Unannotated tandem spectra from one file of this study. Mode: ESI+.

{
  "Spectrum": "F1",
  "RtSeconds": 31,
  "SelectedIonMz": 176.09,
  "peakList": {"59.77": 368,"69.78": 14,"111.86": 18,"113.88": 24,"115.86": 289,"116.82": 18,"129.89": 189,"130.99": 16,"139.86": 12,"156.93": 1000,"157.89": 628,"158.82": 250,"159.76": 451}
}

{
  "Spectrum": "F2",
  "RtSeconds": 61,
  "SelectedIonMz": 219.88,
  "peakList": {"158.43": 17,"158.97": 1000,"159.88": 101,"176.88": 72,"200.83": 153,"201.85": 81}
}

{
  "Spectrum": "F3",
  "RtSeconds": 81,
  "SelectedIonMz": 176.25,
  "peakList": {"59.77": 451,"60.87": 12,"69.87": 17,"111.92": 20,"113.97": 28,"114.89": 12,"115.85": 356,"116.92": 27,"117.78": 16,"129.89": 228,"130.99": 23,"139.96": 15,"156.92": 1000,"157.91": 744,"158.83": 492,"159.76": 886}
}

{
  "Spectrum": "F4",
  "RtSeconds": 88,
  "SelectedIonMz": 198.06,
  "peakList": {"80.66": 106,"82.67": 29,"178.93": 1000,"179.89": 124}
}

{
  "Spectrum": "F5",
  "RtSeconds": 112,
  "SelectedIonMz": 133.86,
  "peakList": {"60.73": 27,"62.76": 1000,"88.79": 635,"104.96": 76,"115.00": 107,"115.86": 67}
}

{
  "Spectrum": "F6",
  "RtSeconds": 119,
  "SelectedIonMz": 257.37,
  "peakList": {"80.67": 49,"82.78": 16,"138.66": 26,"140.80": 28,"157.82": 41,"196.70": 325,"198.67": 1000,"199.81": 308,"214.92": 34,"218.87": 117,"219.90": 24,"220.87": 59,"221.92": 13,"236.77": 100,"237.80": 27,"238.82": 159,"239.82": 20}
}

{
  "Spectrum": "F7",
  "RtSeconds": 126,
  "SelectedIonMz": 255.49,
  "peakList": {"80.67": 55,"138.68": 41,"186.84": 24,"195.90": 17,"196.69": 1000,"198.67": 160,"212.86": 68,"213.92": 20,"218.88": 315,"219.90": 60,"236.80": 401,"237.73": 103}
}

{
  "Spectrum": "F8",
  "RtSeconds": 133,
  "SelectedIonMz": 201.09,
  "peakList": {"61.79": 67,"62.74": 783,"80.74": 529,"82.66": 1000,"117.82": 216,"126.91": 13,"132.75": 241,"138.87": 49,"153.91": 161,"154.88": 83,"155.88": 239,"156.88": 61,"157.87": 110,"158.91": 40,"159.90": 26,"164.87": 36,"173.95": 27,"181.83": 547,"182.90": 449,"183.94": 95}
}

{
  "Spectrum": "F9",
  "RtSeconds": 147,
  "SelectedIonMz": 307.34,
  "peakList": {"132.80": 230,"164.81": 108,"187.87": 315,"190.87": 1000,"191.94": 77,"219.86": 229,"246.81": 64,"248.79": 305,"264.96": 26,"288.96": 306,"289.95": 65}
}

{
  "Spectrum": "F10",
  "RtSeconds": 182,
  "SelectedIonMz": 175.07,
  "peakList": {"59.74": 430,"69.86": 15,"111.96": 13,"113.93": 26,"115.90": 313,"129.86": 228,"139.91": 10,"156.89": 1000,"157.89": 688,"159.00": 36}
}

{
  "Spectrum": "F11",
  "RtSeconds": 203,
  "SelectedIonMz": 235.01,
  "peakList": {"173.94": 98,"174.90": 1000,"175.91": 137,"176.94": 103,"193.00": 15,"216.89": 129,"217.99": 54}
}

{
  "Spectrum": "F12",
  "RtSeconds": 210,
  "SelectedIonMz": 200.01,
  "peakList": {"61.79": 27,"62.75": 432,"80.66": 981,"82.67": 1000,"117.83": 147,"132.88": 61,"137.87": 75,"138.84": 44,"153.91": 112,"154.88": 59,"155.92": 143,"156.84": 38,"157.85": 60,"158.84": 32,"162.82": 17,"178.96": 33,"180.84": 126,"181.83": 359,"182.89": 272}
}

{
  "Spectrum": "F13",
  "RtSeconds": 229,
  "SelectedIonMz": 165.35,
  "peakList": {"62.74": 17,"80.76": 63,"104.84": 169,"106.82": 15,"111.88": 24,"119.86": 236,"120.85": 267,"121.86": 30,"123.86": 172,"132.75": 1000,"135.85": 74,"136.91": 21,"141.82": 45,"146.89": 114,"147.87": 24,"148.82": 111}
}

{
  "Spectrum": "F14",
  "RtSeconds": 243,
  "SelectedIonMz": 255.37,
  "peakList": {"80.78": 53,"138.77": 35,"196.68": 1000,"198.74": 154,"212.94": 43,"218.88": 242,"220.00": 35,"236.79": 290,"237.91": 59}
}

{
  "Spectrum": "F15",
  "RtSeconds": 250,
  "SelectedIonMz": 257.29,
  "peakList": {"80.66": 46,"82.77": 18,"138.69": 28,"140.79": 26,"196.68": 321,"198.67": 1000,"199.82": 203,"214.94": 27,"218.89": 83,"219.99": 29,"220.94": 44,"221.95": 11,"236.76": 73,"237.82": 33,"238.81": 118,"239.92": 13}
}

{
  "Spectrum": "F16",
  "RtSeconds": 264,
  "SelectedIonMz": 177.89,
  "peakList": {"117.89": 18,"119.88": 14,"132.88": 32,"136.84": 106,"146.91": 12,"158.81": 468,"159.78": 1000,"160.89": 57}
}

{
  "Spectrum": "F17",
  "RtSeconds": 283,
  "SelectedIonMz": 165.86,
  "peakList": {"62.80": 28,"80.74": 121,"104.83": 208,"108.78": 37,"111.91": 33,"119.77": 344,"120.85": 403,"121.87": 58,"123.89": 184,"124.86": 64,"132.75": 1000,"133.85": 40,"135.87": 128,"136.86": 41,"141.87": 37,"146.87": 114,"147.91": 60,"148.85": 149}
}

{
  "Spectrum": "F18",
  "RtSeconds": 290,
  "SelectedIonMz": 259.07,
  "peakList": {"80.77": 52,"82.77": 50,"132.75": 300,"133.86": 21,"140.68": 45,"142.78": 13,"157.93": 20,"190.87": 60,"198.68": 976,"199.84": 788,"200.68": 1000,"201.93": 10,"215.96": 14,"217.92": 20,"219.96": 57,"220.86": 53,"221.93": 31,"222.85": 30,"223.86": 28,"235.86": 15,"237.80": 43,"238.80": 36,"239.94": 45,"240.77": 61,"241.82": 67}
}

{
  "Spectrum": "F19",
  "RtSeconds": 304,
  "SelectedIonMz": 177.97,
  "peakList": {"62.78": 10,"117.78": 22,"119.88": 14,"132.90": 39,"136.84": 174,"146.80": 15,"158.82": 480,"159.78": 1000,"160.86": 58}
}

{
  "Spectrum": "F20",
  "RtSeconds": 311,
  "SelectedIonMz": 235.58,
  "peakList": {"80.78": 20,"98.75": 43,"102.78": 28,"119.86": 82,"174.83": 1000,"175.90": 89,"176.81": 214,"177.90": 14,"178.85": 23,"192.84": 79,"193.88": 16,"202.94": 39,"216.79": 149,"217.82": 152,"218.93": 34,"235.81": 14}
}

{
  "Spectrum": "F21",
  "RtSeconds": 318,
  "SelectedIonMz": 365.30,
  "peakList": {"132.76": 37,"184.97": 30,"190.88": 161,"191.96": 12,"202.88": 45,"246.83": 13,"247.86": 10,"248.82": 213,"249.83": 24,"296.83": 11,"304.00": 13,"304.95": 1000,"306.00": 305,"306.82": 457,"307.84": 104,"308.77": 16,"322.24": 98,"322.88": 149,"323.86": 56,"324.77": 18,"326.84": 11,"328.85": 58,"345.89": 28,"346.85": 138,"347.85": 36}
}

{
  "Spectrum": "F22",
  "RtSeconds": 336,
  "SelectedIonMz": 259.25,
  "peakList": {"80.74": 54,"82.76": 50,"132.76": 226,"133.86": 16,"138.77": 12,"140.69": 53,"142.79": 13,"190.97": 37,"198.69": 955,"199.86": 205,"200.69": 1000,"202.83": 12,"217.92": 14,"219.97": 24,"220.94": 38,"221.93": 15,"222.72": 33,"223.83": 29,"237.89": 19,"238.91": 32,"239.93": 19,"240.87": 60,"241.91": 49}
}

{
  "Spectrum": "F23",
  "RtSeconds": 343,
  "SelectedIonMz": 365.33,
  "peakList": {"132.84": 44,"184.97": 31,"190.87": 174,"191.95": 13,"202.96": 45,"246.83": 10,"248.82": 221,"249.82": 24,"296.81": 11,"303.99": 11,"304.94": 1000,"306.00": 295,"306.81": 480,"307.84": 109,"308.74": 24,"322.25": 98,"322.88": 151,"323.83": 54,"324.78": 20,"325.74": 11,"328.83": 67,"345.94": 21,"346.84": 144,"347.94": 40}
}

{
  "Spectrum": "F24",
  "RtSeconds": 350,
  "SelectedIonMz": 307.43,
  "peakList": {"132.74": 241,"133.84": 13,"164.72": 150,"187.79": 167,"189.82": 21,"190.86": 1000,"191.85": 65,"218.93": 10,"219.76": 173,"238.79": 14,"246.74": 82,"247.86": 17,"248.73": 320,"249.78": 48,"264.80": 43,"265.85": 18,"266.81": 22,"288.85": 241,"289.88": 73}
}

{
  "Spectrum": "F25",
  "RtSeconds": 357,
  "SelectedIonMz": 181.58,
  "peakList": {"62.77": 207,"87.86": 94,"122.86": 29,"136.89": 56,"137.91": 144,"138.90": 247,"139.86": 183,"140.85": 96,"148.82": 315,"157.82": 12,"158.73": 13,"162.75": 1000,"163.87": 187,"164.91": 14}
}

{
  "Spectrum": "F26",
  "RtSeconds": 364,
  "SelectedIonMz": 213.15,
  "peakList": {"80.78": 14,"96.65": 247,"131.77": 171,"132.85": 33,"135.76": 210,"136.82": 12,"137.84": 17,"179.79": 67,"181.88": 39,"194.85": 277,"195.86": 1000,"196.93": 39,"212.95": 14}
}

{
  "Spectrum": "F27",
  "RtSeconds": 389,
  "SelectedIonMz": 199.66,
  "peakList": {"61.81": 13,"62.68": 137,"80.66": 1000,"82.67": 507,"117.83": 44,"132.87": 12,"137.88": 25,"138.87": 10,"153.93": 35,"154.91": 11,"155.92": 41,"156.88": 11,"157.86": 26,"179.00": 22,"180.93": 81,"181.83": 105,"182.87": 78}
}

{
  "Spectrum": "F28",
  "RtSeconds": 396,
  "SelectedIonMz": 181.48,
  "peakList": {"62.75": 169,"87.85": 131,"122.90": 39,"136.86": 24,"137.88": 149,"138.88": 192,"139.86": 198,"140.86": 26,"148.78": 285,"162.75": 1000,"163.88": 163,"164.91": 11}
}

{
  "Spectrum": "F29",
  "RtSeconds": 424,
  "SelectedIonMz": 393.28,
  "peakList": {"190.98": 13,"216.85": 10,"218.89": 300,"220.01": 24,"256.74": 12,"262.09": 13,"264.82": 10,"266.76": 22,"272.78": 12,"274.72": 66,"275.88": 21,"276.85": 272,"277.91": 32,"324.78": 25,"331.98": 25,"332.95": 1000,"334.01": 286,"334.81": 271,"335.86": 122,"349.99": 11,"350.89": 39,"351.91": 16,"352.78": 16,"354.85": 66,"355.87": 11,"356.80": 60,"357.93": 48,"373.97": 33,"374.85": 129,"375.91": 57}
}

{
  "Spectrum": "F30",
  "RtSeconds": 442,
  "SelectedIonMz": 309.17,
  "peakList": {"132.75": 398,"133.86": 17,"164.83": 11,"187.88": 20,"189.89": 19,"190.85": 1000,"191.93": 91,"192.77": 84,"199.83": 55,"221.88": 26,"248.72": 197,"249.86": 53,"250.72": 392,"251.79": 146,"265.95": 24,"266.88": 30,"267.86": 13,"268.74": 10,"269.71": 11,"272.90": 15,"273.89": 11,"276.98": 35,"289.92": 94,"290.88": 112,"291.91": 55}
}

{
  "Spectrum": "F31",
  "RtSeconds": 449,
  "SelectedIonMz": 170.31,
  "peakList": {"112.63": 359,"141.86": 335,"151.83": 1000,"152.82": 864,"153.88": 65}
}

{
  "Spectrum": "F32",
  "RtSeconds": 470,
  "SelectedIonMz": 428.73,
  "peakList": {"190.98": 51,"191.96": 16,"196.68": 433,"218.91": 273,"219.99": 11,"254.75": 83,"308.84": 99,"309.81": 123,"310.67": 286,"311.80": 191,"312.68": 970,"313.87": 33,"319.90": 17,"359.92": 18,"360.80": 34,"367.91": 215,"368.79": 275,"369.85": 414,"370.71": 1000,"371.80": 138,"382.79": 28,"385.81": 46,"386.80": 123,"387.83": 29,"388.73": 37,"390.15": 707,"390.70": 88,"391.28": 202,"392.11": 265,"392.98": 155,"393.95": 15,"409.92": 79,"410.84": 142,"411.87": 71}
}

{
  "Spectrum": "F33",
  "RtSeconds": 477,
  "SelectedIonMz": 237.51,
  "peakList": {"80.74": 48,"82.77": 25,"119.86": 102,"120.83": 16,"132.85": 24,"150.90": 41,"160.83": 14,"165.82": 23,"176.82": 322,"177.90": 25,"178.81": 203,"179.94": 22,"180.70": 637,"194.82": 13,"195.95": 25,"196.89": 63,"204.91": 12,"208.97": 41,"209.91": 14,"212.92": 14,"213.87": 17,"214.92": 86,"218.87": 1000,"219.92": 142}
}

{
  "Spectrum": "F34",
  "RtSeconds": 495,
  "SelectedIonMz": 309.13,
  "peakList": {"132.75": 385,"133.86": 19,"164.82": 12,"187.89": 26,"188.89": 13,"189.90": 32,"190.88": 1000,"191.85": 109,"192.76": 91,"199.93": 55,"220.88": 15,"221.86": 23,"247.89": 14,"248.72": 179,"249.84": 72,"250.71": 394,"251.78": 135,"265.89": 29,"266.86": 35,"267.83": 16,"268.94": 14,"272.90": 12,"277.03": 33,"289.93": 95,"290.88": 113,"291.86": 59}
}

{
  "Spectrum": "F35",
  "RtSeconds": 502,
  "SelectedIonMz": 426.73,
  "peakList": {"190.96": 141,"191.93": 20,"199.96": 19,"306.86": 70,"307.83": 70,"308.73": 293,"309.82": 106,"310.68": 215,"311.87": 29,"358.84": 20,"365.92": 98,"366.78": 150,"367.91": 286,"368.75": 266,"369.74": 71,"376.26": 21,"380.88": 14,"383.76": 38,"384.72": 48,"385.67": 22,"386.56": 25,"387.96": 27,"388.90": 31,"390.15": 1000,"391.03": 395,"407.89": 62,"408.87": 72,"409.88": 13}
}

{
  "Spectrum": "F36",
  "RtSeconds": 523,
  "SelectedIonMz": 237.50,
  "peakList": {"80.75": 33,"82.81": 14,"119.85": 93,"120.81": 13,"132.90": 14,"150.90": 48,"165.95": 18,"176.81": 312,"177.91": 12,"178.81": 212,"179.93": 36,"180.70": 614,"194.92": 17,"195.94": 24,"196.94": 60,"198.82": 14,"204.91": 12,"208.97": 45,"210.01": 13,"213.81": 13,"214.91": 93,"218.88": 1000,"219.92": 142,"220.95": 27}
}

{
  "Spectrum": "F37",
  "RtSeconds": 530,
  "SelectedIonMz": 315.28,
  "peakList": {"164.83": 139,"196.70": 253,"198.68": 379,"199.85": 204,"217.97": 24,"246.85": 22,"253.88": 72,"254.83": 1000,"255.87": 226,"256.81": 413,"257.81": 337,"270.98": 13,"271.93": 17,"272.76": 92,"273.78": 15,"276.93": 40,"278.85": 105,"279.90": 28,"294.83": 14,"296.27": 110,"296.84": 304,"297.79": 68}
}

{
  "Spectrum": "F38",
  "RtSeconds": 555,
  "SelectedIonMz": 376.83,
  "peakList": {"180.82": 32,"186.82": 34,"190.97": 71,"199.96": 102,"206.97": 31,"209.95": 22,"224.78": 30,"244.83": 50,"246.83": 28,"255.92": 42,"256.77": 379,"257.85": 348,"258.68": 1000,"259.81": 243,"260.68": 377,"261.85": 30,"308.74": 80,"315.92": 279,"316.79": 222,"317.88": 431,"318.73": 595,"319.88": 383,"332.86": 26,"333.72": 69,"334.79": 85,"335.77": 103,"336.76": 28,"337.82": 68,"338.81": 47,"339.77": 145,"340.89": 193,"341.88": 268,"357.92": 253,"358.89": 227,"359.87": 250,"360.97": 18}
}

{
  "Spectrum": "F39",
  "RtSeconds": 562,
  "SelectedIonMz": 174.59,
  "peakList": {"59.96": 516,"69.83": 15,"111.91": 18,"113.96": 25,"115.92": 382,"129.93": 206,"139.91": 14,"156.50": 19,"157.04": 1000,"157.97": 748}
}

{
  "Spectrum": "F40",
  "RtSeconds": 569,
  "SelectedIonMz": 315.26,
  "peakList": {"164.80": 129,"196.69": 249,"198.69": 389,"199.86": 195,"211.00": 10,"217.96": 22,"218.91": 13,"246.81": 16,"253.92": 77,"254.84": 1000,"255.83": 221,"256.82": 424,"257.79": 323,"271.01": 14,"271.92": 14,"272.77": 84,"273.79": 22,"276.96": 38,"278.84": 102,"279.80": 25,"294.90": 14,"295.82": 29,"296.74": 367,"297.87": 74,"314.91": 20}
}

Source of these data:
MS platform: LTQ FT
Run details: time: 24 hours; run type: medium control; method: nanoDESI scan range 120-600 m/z; material: A549 epithelial cells
Data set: A549 Epithelial cell Bacteria Interaction NanoDESI-MS/MS
